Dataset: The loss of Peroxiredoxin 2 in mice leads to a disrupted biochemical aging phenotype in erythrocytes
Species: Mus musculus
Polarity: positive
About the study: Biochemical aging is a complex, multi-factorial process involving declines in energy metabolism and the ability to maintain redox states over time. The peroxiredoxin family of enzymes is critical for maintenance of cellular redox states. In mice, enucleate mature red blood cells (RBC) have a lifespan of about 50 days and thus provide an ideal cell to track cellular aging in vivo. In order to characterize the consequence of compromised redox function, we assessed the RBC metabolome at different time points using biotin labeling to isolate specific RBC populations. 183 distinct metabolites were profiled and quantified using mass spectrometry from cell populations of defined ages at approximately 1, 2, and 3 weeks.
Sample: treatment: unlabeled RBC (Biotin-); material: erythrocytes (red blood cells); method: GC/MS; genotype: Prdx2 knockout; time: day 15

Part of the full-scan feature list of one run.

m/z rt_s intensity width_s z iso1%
224.0 371 5.2e5 1 - -
120.1 371 4.8e5 1 - -
180.1 371 4.4e5 1 - -
197.0 371 4.4e5 1 1 19
89.1 371 3.9e5 1 - -
65.1 371 3.9e5 1 - -
178.1 371 3.8e5 1 - -
107.0 371 3.8e5 1 - -
114.3 371 3.7e5 2 - -
292.1 371 3.6e5 2 - -
55.1 371 3.6e5 1 - -
255.1 371 3.5e5 1 - -
87.1 371 3.4e5 1 - -
268.1 371 3.3e5 1 - -
102.1 371 3.3e5 1 - -
203.2 371 3.2e5 1 - -
310.3 371 3.0e5 1 - -
91.1 372 3.6e6 1 - -
312.6 372 1.9e6 2 - -
132.2 372 1.8e6 1 - -
162.2 372 1.2e6 1 - -
281.1 372 4.8e5 2 - -
158.2 372 3.1e5 1 - -
170.2 373 4.9e5 1 1 19
142.1 386 2.5e6 1 1 13
73.0 387 1.9e6 1 1 11
341.1 387 8.9e5 1 1 26
147.1 389 6.3e5 2 - -
174.1 390 1.3e6 1 1 18
147.2 393 6.3e5 2 - -
146.6 393 3.7e5 1 - -
207.1 405 1.6e6 3 1 21
73.0 405 2.7e6 3 1 11
72.5 405 5.3e5 2 - -
204.2 414 5.1e6 1 1 23
73.0 414 5.1e6 1 1 9
218.1 414 3.2e6 1 1 22
147.1 414 1.3e6 1 1 17
100.1 414 5.8e5 1 - -
188.2 414 5.3e5 1 - -
